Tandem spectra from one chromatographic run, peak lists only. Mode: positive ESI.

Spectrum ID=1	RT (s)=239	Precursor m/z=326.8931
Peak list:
244.129=100  213.159=23  227.102=23  185.165=22  169.134=16  245.132=12  211.144=10  197.129=10
310.212=10  282.216=5  183.149=5  191.147=4  147.077=4  228.105=3  214.163=2  292.202=2
//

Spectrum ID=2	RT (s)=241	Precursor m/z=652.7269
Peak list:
244.129=100  440.249=30  310.212=22  245.132=12  409.280=9  213.160=9  197.128=8  441.252=7
381.285=5  169.134=4  311.216=4  185.164=3  553.333=3  227.102=2  343.197=2  326.705=2
//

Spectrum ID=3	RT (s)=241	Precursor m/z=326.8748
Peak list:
244.129=100  213.159=40  185.164=36  227.103=28  197.129=22  183.149=20  169.134=17  211.143=16
310.211=15  245.130=13  197.166=11  282.217=10  323.242=9  313.260=9  200.175=8  214.163=7
181.134=7  296.198=6
//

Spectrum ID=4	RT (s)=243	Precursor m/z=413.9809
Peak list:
410.249=100  382.256=90  342.202=65  240.157=64  393.223=44  342.704=44  229.133=40  411.251=39
313.692=32  239.151=30  314.193=29  254.154=27  336.201=25  368.202=25  234.139=25  353.228=22
155.082=20  296.171=19
//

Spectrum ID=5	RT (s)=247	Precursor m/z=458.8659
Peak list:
393.177=100  430.251=33  394.179=15  434.236=12  212.138=10  327.202=9  217.132=8  230.152=8
430.754=8  288.137=8  171.113=7  331.200=7  245.126=6  213.124=6  296.122=6  377.147=6
211.147=6  242.133=6
//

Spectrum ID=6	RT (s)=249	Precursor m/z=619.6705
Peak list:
393.176=100  394.179=21  296.123=16  212.103=16  376.149=15  279.098=7  395.180=5  330.143=4
377.152=4  262.070=4  506.258=4  227.175=3  297.127=3  230.112=2  493.251=2  184.107=2
583.966=2  213.087=2
//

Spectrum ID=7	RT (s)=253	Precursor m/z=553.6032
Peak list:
229.154=100  440.249=50  325.187=39  212.103=34  343.197=23  211.144=17  309.144=16  230.158=14
326.171=13  441.251=11  308.160=10  326.188=10  183.149=10  536.307=9  423.223=8  267.134=7
422.240=5  307.176=5
//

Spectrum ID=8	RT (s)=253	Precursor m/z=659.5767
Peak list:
245.113=100  489.231=43  268.165=20  364.152=20  246.117=20  217.133=18  392.182=13  553.332=10
490.235=9  560.271=9  387.239=9  407.209=8  415.230=7  276.171=7  316.164=6  325.185=6
440.250=5  300.153=5
//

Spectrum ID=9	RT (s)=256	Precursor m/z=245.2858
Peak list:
154.074=100  217.133=78  172.111=57  153.066=16  218.136=14  228.100=11  199.125=10  200.106=10
173.115=8  189.141=6
//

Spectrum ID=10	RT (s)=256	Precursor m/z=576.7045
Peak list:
251.150=100  223.155=80  326.207=71  211.144=71  183.149=22  461.286=21  327.210=13  252.152=13
229.154=12  224.158=10  439.290=10  212.147=8  462.288=7  324.227=5  433.291=5  178.134=5
245.128=4  348.203=3
//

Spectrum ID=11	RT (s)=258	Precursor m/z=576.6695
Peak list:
251.150=100  223.155=65  211.144=64  326.207=61  461.285=19  327.211=16  229.155=14  183.149=13
252.151=12  224.158=11  439.290=10  462.288=9  433.291=7  212.148=6  324.225=6  245.128=5
178.133=4  206.128=4
//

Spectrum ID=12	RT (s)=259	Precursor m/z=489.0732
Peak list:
245.128=100  246.129=18  227.102=11  226.154=6  389.218=6  217.134=6  362.892=4  373.222=4
197.128=4  440.981=3  374.227=3  317.172=3  469.269=3  303.177=3  470.269=3  353.211=3
462.900=3  320.163=2
//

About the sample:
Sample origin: Sorangium cellulosum
Mass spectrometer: maXis 4G
This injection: medium: P medium; strain: So ceGT47; method: auto-MS2; extract: culture extract
Project: Sorangium cellulosum So ce38 and So ceGT47, various media, auto-MS2 and SPL-MS2
Repository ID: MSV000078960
